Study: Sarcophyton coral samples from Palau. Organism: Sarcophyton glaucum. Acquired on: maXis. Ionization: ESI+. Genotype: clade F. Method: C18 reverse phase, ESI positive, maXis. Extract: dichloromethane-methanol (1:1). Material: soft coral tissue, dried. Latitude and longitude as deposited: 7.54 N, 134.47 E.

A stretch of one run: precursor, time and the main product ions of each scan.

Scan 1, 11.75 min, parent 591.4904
591.489  9999 | 589.557  298
589.431  533 | 589.314  166
588.552  897 | 588.436  188
537.263  129 | 533.267  122
531.336  126 | 377.182  126
365.285  302 | 364.282  495
363.281  2759 | 361.269  146
351.207  167 | 337.188  142
336.255  184 | 335.244  893
319.214  162 | 307.190  360
306.155  138 | 279.114  220
265.090  169 | 255.108  189
237.089  182 | 233.096  120
209.061  202 | 193.065  138
181.064  306 | 179.048  140
147.091  126 | 139.008  151
123.052  126 | 121.032  131
107.054  200

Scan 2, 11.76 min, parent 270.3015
270.302  9999 | 268.248  346
254.232  373 | 227.239  194
226.237  1933 | 204.042  282
187.202  537 | 186.200  3252
184.185  562 | 158.164  373
102.096  384 | 97.067  271

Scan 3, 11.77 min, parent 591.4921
591.493  9999 | 589.543  314
589.421  392 | 589.312  152
588.549  623 | 525.313  145
519.235  122 | 365.289  138
364.284  688 | 363.277  3420
363.236  126 | 338.248  128
336.250  395 | 335.243  1572
331.162  132 | 310.304  113
309.162  125 | 308.200  126
307.187  113 | 291.142  110
237.096  164 | 235.116  114
233.103  121 | 231.120  113
223.074  140 | 209.059  114
207.074  154 | 197.060  131
195.079  118 | 193.065  122
181.062  243 | 159.090  134
157.085  131 | 131.056  145
123.016  190 | 119.055  120

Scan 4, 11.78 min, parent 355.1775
355.177  9999 | 353.152  1792
337.169  744 | 309.117  576
301.313  888 | 300.314  2256
295.098  584 | 263.116  592
237.093  816 | 223.075  528
211.039  560 | 181.063  1144
123.013  736

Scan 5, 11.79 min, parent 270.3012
270.301  9999 | 227.234  253
226.236  1586 | 186.200  3230
184.182  332 | 148.063  289
102.097  391

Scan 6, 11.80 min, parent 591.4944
591.494  9999 | 589.548  248
589.477  196 | 589.433  295
589.389  313 | 589.339  169
589.298  119 | 588.546  513
535.280  86 | 521.267  131
423.198  86 | 364.283  444
363.277  1881 | 350.152  93
349.187  111 | 338.233  84
337.249  193 | 337.156  148
336.247  527 | 335.246  2429
335.176  87 | 334.195  83
320.227  142 | 310.297  82
305.124  163 | 301.159  86
279.113  90 | 275.152  95
249.132  142 | 195.078  144
193.059  101 | 181.065  86
146.980  94 | 137.028  89
123.012  281 | 105.040  83

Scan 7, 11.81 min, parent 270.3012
270.301  9999 | 268.246  268
254.232  464 | 227.242  696
226.236  1514 | 204.047  215
187.201  251 | 186.200  3054
184.186  691 | 137.958  182
128.116  232 | 102.095  519
83.051  274

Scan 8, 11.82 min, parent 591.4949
591.494  9999 | 589.544  164
589.471  363 | 589.430  534
589.282  141 | 588.550  1045
533.265  99 | 528.428  113
467.211  99 | 379.158  111
364.280  275 | 363.280  904
355.178  122 | 336.247  789
335.244  4904 | 323.133  147
321.120  111 | 315.079  117
307.139  109 | 265.091  117
243.090  112 | 219.109  109
177.067  116 | 157.022  107
146.978  124 | 123.010  190
95.055  117 | 90.945  124

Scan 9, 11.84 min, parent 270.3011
270.302  9999 | 268.253  440
254.232  440 | 230.121  179
226.236  1512 | 187.202  363
186.201  3403 | 184.183  208
102.095  182 | 94.032  203

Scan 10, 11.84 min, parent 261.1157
261.115  9999 | 259.141  500
147.091  481 | 135.091  762
119.054  1280 | 107.055  837
105.039  500 | 95.053  1493
90.943  481

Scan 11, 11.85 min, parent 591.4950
591.495  9999 | 589.555  291
589.440  380 | 589.399  479
589.345  235 | 589.299  163
589.254  161 | 588.555  1300
588.495  273 | 571.394  183
530.456  121 | 364.284  125
363.277  315 | 351.173  212
349.192  125 | 337.242  166
337.207  156 | 336.247  525
335.247  4973 | 329.146  127
320.228  145 | 279.142  166
271.111  165 | 267.192  175
249.095  170 | 235.114  148
211.083  128 | 209.061  219
195.081  119 | 193.067  222
181.058  128 | 177.068  251
137.031  139 | 123.012  271
101.032  143 | 91.010  128

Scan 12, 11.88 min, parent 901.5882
901.592  5292 | 899.663  233
898.682  206 | 871.566  365
870.564  848 | 869.561  1136
625.288  500 | 624.290  2187
623.285  5444 | 622.277  1300
607.257  230 | 594.264  257
593.266  1012 | 592.264  4609
591.259  9999 | 590.252  505
576.267  203 | 575.261  252
565.271  248 | 565.234  224
564.267  485 | 563.264  2040
561.237  317 | 560.236  573
559.238  809 | 558.221  203
532.241  314 | 531.238  879
515.244  229 | 355.178  203
